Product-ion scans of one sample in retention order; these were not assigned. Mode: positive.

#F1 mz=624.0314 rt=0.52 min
393.968 | 4;
475.992 | 3;
477.988 | 5;
540.004 | 11;
558.015 | 4;
622.028 | 100

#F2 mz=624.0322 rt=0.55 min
393.968 | 3;
477.987 | 5;
540.004 | 12;
558.015 | 4;
622.029 | 100

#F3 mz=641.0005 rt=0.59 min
126.054 | 9;
133.063 | 11;
185.942 | 9;
216.926 | 20;
312.169 | 12;
328.941 | 10;
349.852 | 10;
387.765 | 9;
413.100 | 10;
436.977 | 10;
447.317 | 11;
518.000 | 10;
518.070 | 9;
520.004 | 14;
537.995 | 15;
540.015 | 20;
541.994 | 10;
558.019 | 9;
562.009 | 16;
582.015 | 35;
583.002 | 16;
590.335 | 11;
602.021 | 100;
603.020 | 21;
604.058 | 15;
630.991 | 10;
633.771 | 9;
637.966 | 25

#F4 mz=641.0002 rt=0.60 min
60.092 | 10;
137.989 | 9;
212.914 | 11;
243.932 | 11;
266.908 | 10;
298.987 | 11;
299.988 | 11;
311.180 | 9;
349.001 | 10;
350.875 | 12;
373.954 | 12;
398.969 | 10;
422.882 | 10;
437.717 | 10;
455.996 | 14;
464.900 | 9;
482.870 | 11;
521.978 | 10;
540.000 | 14;
545.479 | 9;
581.434 | 12;
582.016 | 30;
601.768 | 10;
602.020 | 100;
603.028 | 26;
617.958 | 11;
637.976 | 11;
638.975 | 12

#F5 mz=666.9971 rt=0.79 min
183.955 | 7;
186.968 | 8;
247.926 | 8;
285.054 | 6;
287.294 | 7;
329.991 | 8;
372.243 | 7;
376.798 | 7;
392.107 | 8;
393.969 | 11;
399.053 | 6;
399.243 | 8;
411.974 | 7;
437.971 | 7;
447.818 | 6;
467.196 | 7;
477.992 | 7;
488.737 | 7;
519.997 | 7;
540.006 | 37;
560.025 | 7;
582.004 | 6;
601.871 | 8;
622.025 | 100;
623.028 | 32;
624.043 | 7;
628.114 | 7;
653.950 | 7

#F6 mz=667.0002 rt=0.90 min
116.995 | 7;
212.911 | 6;
214.038 | 7;
245.936 | 7;
267.151 | 6;
269.124 | 6;
276.948 | 6;
319.091 | 5;
320.986 | 5;
329.944 | 6;
350.950 | 8;
353.857 | 7;
360.367 | 7;
393.961 | 8;
397.062 | 8;
408.893 | 7;
518.007 | 8;
519.999 | 6;
528.657 | 6;
540.001 | 10;
541.010 | 6;
558.008 | 9;
601.788 | 6;
602.015 | 11;
620.956 | 7;
622.026 | 100;
622.157 | 6;
623.034 | 23

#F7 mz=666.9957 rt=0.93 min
153.062 | 7;
200.841 | 8;
252.918 | 7;
334.026 | 6;
352.934 | 7;
355.193 | 7;
372.976 | 6;
413.974 | 7;
438.066 | 6;
438.861 | 8;
441.756 | 7;
447.368 | 8;
450.265 | 6;
461.192 | 6;
477.981 | 14;
481.905 | 7;
494.227 | 6;
508.456 | 8;
539.998 | 11;
552.069 | 8;
558.021 | 10;
570.239 | 7;
583.727 | 6;
602.022 | 9;
603.030 | 7;
622.028 | 100;
623.021 | 16;
642.004 | 7

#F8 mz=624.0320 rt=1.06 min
393.969 | 4;
475.991 | 4;
477.987 | 6;
540.004 | 13;
558.015 | 4;
622.029 | 100

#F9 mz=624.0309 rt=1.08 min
393.969 | 3;
477.988 | 5;
540.004 | 12;
558.014 | 4;
622.029 | 100

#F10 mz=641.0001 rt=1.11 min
227.962 | 10;
274.791 | 12;
288.987 | 10;
338.996 | 8;
345.915 | 10;
372.969 | 9;
393.959 | 16;
453.988 | 12;
455.980 | 13;
492.320 | 8;
508.236 | 10;
510.650 | 8;
519.012 | 8;
519.999 | 8;
538.005 | 9;
540.002 | 12;
540.098 | 11;
562.005 | 10;
571.064 | 10;
576.006 | 8;
580.945 | 10;
582.065 | 10;
583.020 | 10;
602.020 | 100;
602.129 | 9;
603.022 | 13;
622.016 | 12;
637.994 | 9

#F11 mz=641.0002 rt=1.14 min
147.113 | 10;
281.008 | 11;
317.998 | 9;
328.919 | 10;
328.977 | 10;
330.985 | 10;
353.191 | 11;
374.056 | 9;
386.416 | 12;
414.969 | 10;
416.724 | 11;
419.956 | 10;
445.809 | 9;
453.989 | 12;
455.990 | 19;
510.071 | 10;
512.682 | 11;
518.002 | 12;
538.014 | 14;
541.009 | 15;
542.023 | 10;
562.004 | 17;
582.010 | 27;
602.015 | 100;
603.021 | 27;
619.978 | 18;
620.019 | 9;
637.950 | 17

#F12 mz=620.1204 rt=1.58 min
125.990 | 4;
186.963 | 3;
269.936 | 4;
274.932 | 3;
287.947 | 3;
289.940 | 9;
290.926 | 3;
291.937 | 4;
311.946 | 5;
329.957 | 4;
331.953 | 10;
333.947 | 3;
349.963 | 4;
351.959 | 9;
352.943 | 4;
353.954 | 5;
393.969 | 23;
411.979 | 3;
413.975 | 16;
415.971 | 11;
455.986 | 21;
457.981 | 7;
475.991 | 22;
477.987 | 34;
478.984 | 3;
540.004 | 100;
541.007 | 8;
558.014 | 29

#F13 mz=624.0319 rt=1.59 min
477.988 | 4;
540.004 | 11;
558.014 | 4;
622.029 | 100

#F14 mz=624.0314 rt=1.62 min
475.991 | 3;
477.987 | 5;
540.004 | 12;
558.013 | 4;
622.029 | 100

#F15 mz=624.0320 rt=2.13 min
393.969 | 3;
477.988 | 5;
540.005 | 11;
558.014 | 4;
622.029 | 100

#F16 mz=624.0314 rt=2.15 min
393.967 | 3;
455.986 | 3;
477.987 | 5;
540.004 | 11;
558.014 | 4;
622.028 | 100

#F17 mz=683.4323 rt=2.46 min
126.989 | 5;
164.928 | 4;
179.110 | 4;
184.072 | 6;
255.101 | 5;
258.142 | 4;
267.210 | 4;
293.224 | 4;
303.226 | 4;
304.959 | 4;
312.806 | 6;
315.070 | 4;
320.254 | 4;
339.152 | 4;
355.175 | 4;
356.926 | 4;
358.179 | 4;
363.104 | 5;
364.169 | 4;
373.181 | 4;
415.050 | 4;
541.028 | 4;
566.713 | 4;
568.845 | 4;
571.907 | 4;
622.096 | 4;
655.055 | 4;
683.433 | 100

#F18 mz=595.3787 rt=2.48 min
107.087 | 2;
149.032 | 3;
167.995 | 2;
171.066 | 2;
186.087 | 2;
199.093 | 2;
200.098 | 2;
201.160 | 2;
217.041 | 2;
287.142 | 2;
301.140 | 4;
315.199 | 3;
317.201 | 2;
318.204 | 2;
320.214 | 4;
330.902 | 2;
335.127 | 5;
371.149 | 2;
467.910 | 2;
469.227 | 2;
523.296 | 3;
529.210 | 2;
540.002 | 2;
551.597 | 3;
553.574 | 2;
593.028 | 2;
593.087 | 3;
595.380 | 100

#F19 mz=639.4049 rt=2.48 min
86.932 | 11;
122.060 | 10;
131.000 | 9;
163.881 | 8;
167.018 | 7;
168.065 | 9;
184.073 | 23;
184.890 | 8;
191.040 | 8;
191.108 | 7;
198.057 | 7;
239.960 | 11;
249.192 | 7;
274.139 | 9;
325.208 | 11;
327.228 | 16;
328.230 | 9;
335.125 | 31;
341.177 | 7;
341.280 | 8;
343.074 | 8;
345.213 | 9;
359.141 | 8;
469.257 | 7;
553.303 | 11;
561.016 | 7;
606.434 | 7;
639.405 | 100

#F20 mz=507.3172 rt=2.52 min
110.070 | 8;
113.131 | 7;
121.030 | 10;
141.048 | 7;
142.053 | 6;
163.072 | 10;
184.089 | 7;
203.993 | 9;
204.036 | 6;
205.037 | 8;
213.165 | 7;
215.087 | 6;
230.055 | 9;
230.088 | 8;
233.059 | 8;
233.150 | 9;
234.073 | 8;
235.154 | 7;
243.909 | 7;
266.273 | 7;
287.141 | 9;
302.217 | 6;
305.975 | 10;
315.004 | 7;
324.086 | 6;
370.099 | 7;
421.216 | 7;
507.318 | 100

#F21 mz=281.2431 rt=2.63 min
96.089 | 8;
115.966 | 6;
119.083 | 6;
121.027 | 14;
123.109 | 6;
125.093 | 6;
133.095 | 7;
135.115 | 9;
147.112 | 7;
149.020 | 100;
150.024 | 26;
151.041 | 6;
155.087 | 6;
161.130 | 6;
163.155 | 6;
165.163 | 7;
167.143 | 7;
173.961 | 8;
174.914 | 6;
192.867 | 7;
200.114 | 6;
200.867 | 11;
204.101 | 6;
206.108 | 7;
217.869 | 12;
226.895 | 7;
261.883 | 6;
274.082 | 6

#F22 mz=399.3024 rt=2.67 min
98.959 | 21;
115.962 | 72;
117.958 | 82;
127.966 | 19;
141.995 | 18;
159.971 | 18;
160.989 | 18;
165.172 | 21;
167.081 | 18;
170.998 | 19;
190.997 | 18;
200.988 | 26;
205.010 | 18;
248.918 | 18;
248.973 | 23;
271.946 | 19;
290.925 | 26;
296.994 | 24;
308.990 | 18;
316.944 | 21;
329.952 | 19;
331.949 | 24;
336.987 | 20;
338.978 | 20;
353.953 | 25;
373.958 | 20;
395.966 | 28;
399.303 | 100

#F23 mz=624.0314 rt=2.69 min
393.968 | 3;
455.985 | 3;
477.987 | 5;
540.004 | 13;
558.014 | 4;
622.028 | 100

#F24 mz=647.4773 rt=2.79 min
116.055 | 7;
152.078 | 6;
155.985 | 7;
178.117 | 6;
184.073 | 16;
184.892 | 6;
264.273 | 7;
272.097 | 8;
280.103 | 7;
284.817 | 6;
287.096 | 5;
310.169 | 8;
321.202 | 6;
321.245 | 9;
353.287 | 6;
370.277 | 6;
391.318 | 6;
392.310 | 8;
393.129 | 6;
435.751 | 6;
450.323 | 6;
507.429 | 6;
523.009 | 7;
553.349 | 8;
594.849 | 8;
631.436 | 6;
645.131 | 6;
647.476 | 100

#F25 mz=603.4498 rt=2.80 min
105.076 | 9;
166.104 | 8;
178.828 | 7;
184.076 | 6;
190.005 | 6;
206.164 | 5;
206.204 | 6;
224.859 | 6;
255.937 | 6;
259.937 | 9;
262.839 | 6;
266.010 | 6;
301.147 | 8;
307.148 | 7;
313.275 | 6;
327.230 | 6;
341.061 | 6;
351.263 | 7;
378.902 | 6;
381.146 | 6;
464.192 | 6;
467.100 | 6;
475.177 | 6;
485.327 | 6;
541.480 | 6;
547.072 | 7;
559.021 | 10;
603.449 | 100

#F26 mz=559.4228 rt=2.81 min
134.968 | 6;
150.142 | 7;
199.116 | 6;
204.233 | 8;
207.070 | 8;
266.221 | 8;
296.964 | 7;
321.266 | 7;
341.318 | 7;
347.794 | 8;
357.163 | 8;
357.247 | 6;
375.201 | 7;
380.145 | 6;
387.228 | 9;
389.194 | 6;
392.767 | 7;
444.152 | 6;
455.980 | 7;
472.283 | 8;
475.147 | 8;
501.389 | 7;
519.020 | 6;
520.343 | 7;
545.321 | 8;
557.398 | 6;
557.430 | 10;
559.424 | 100

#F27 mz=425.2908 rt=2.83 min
98.985 | 38;
167.043 | 28;
172.991 | 56;
181.151 | 26;
187.177 | 33;
189.132 | 26;
205.083 | 26;
211.087 | 27;
218.029 | 27;
226.103 | 28;
240.228 | 35;
243.071 | 30;
244.843 | 29;
257.137 | 39;
276.244 | 26;
282.259 | 29;
282.293 | 29;
297.136 | 31;
316.120 | 26;
337.195 | 26;
358.988 | 28;
361.206 | 30;
363.226 | 29;
368.240 | 33;
381.312 | 26;
385.309 | 30;
423.270 | 25;
425.288 | 100

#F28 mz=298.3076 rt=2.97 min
95.086 | 6;
102.092 | 7;
109.098 | 12;
115.053 | 9;
121.955 | 7;
127.114 | 6;
130.131 | 7;
137.059 | 8;
144.141 | 10;
163.113 | 7;
163.149 | 6;
168.992 | 6;
173.091 | 6;
174.992 | 6;
175.106 | 6;
177.124 | 7;
200.116 | 7;
203.144 | 6;
211.102 | 8;
212.138 | 6;
214.137 | 7;
226.172 | 7;
242.897 | 7;
271.202 | 8;
280.289 | 6;
282.296 | 6;
287.217 | 7;
298.309 | 100

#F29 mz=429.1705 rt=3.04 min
100.086 | 65;
129.976 | 71;
151.076 | 82;
172.994 | 75;
174.986 | 66;
177.160 | 71;
178.982 | 82;
181.001 | 100;
183.036 | 85;
184.986 | 84;
189.085 | 66;
193.009 | 82;
197.064 | 70;
199.121 | 87;
207.026 | 65;
215.036 | 65;
230.053 | 71;
245.160 | 76;
254.961 | 87;
267.112 | 73;
273.147 | 71;
291.107 | 73;
297.124 | 71;
301.153 | 68;
339.179 | 78;
369.301 | 71;
416.855 | 72;
426.328 | 65

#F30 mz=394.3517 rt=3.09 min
115.963 | 3;
121.839 | 2;
125.017 | 2;
127.985 | 2;
131.002 | 2;
133.842 | 2;
134.098 | 16;
134.122 | 3;
135.101 | 5;
148.092 | 3;
162.077 | 2;
175.014 | 3;
187.017 | 2;
190.020 | 3;
195.073 | 2;
268.005 | 2;
282.184 | 2;
309.243 | 2;
322.262 | 4;
323.267 | 8;
325.259 | 2;
326.943 | 2;
336.212 | 2;
349.247 | 2;
354.212 | 2;
385.288 | 3;
392.307 | 4;
394.352 | 100

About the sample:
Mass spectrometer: maXis
Study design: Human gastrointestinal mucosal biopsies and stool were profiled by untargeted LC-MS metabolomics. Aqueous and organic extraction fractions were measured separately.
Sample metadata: run type: blank; method: organic extract, maXis
Title: Human dataset
Tags: Human, Gastrointestinal tract
Accession: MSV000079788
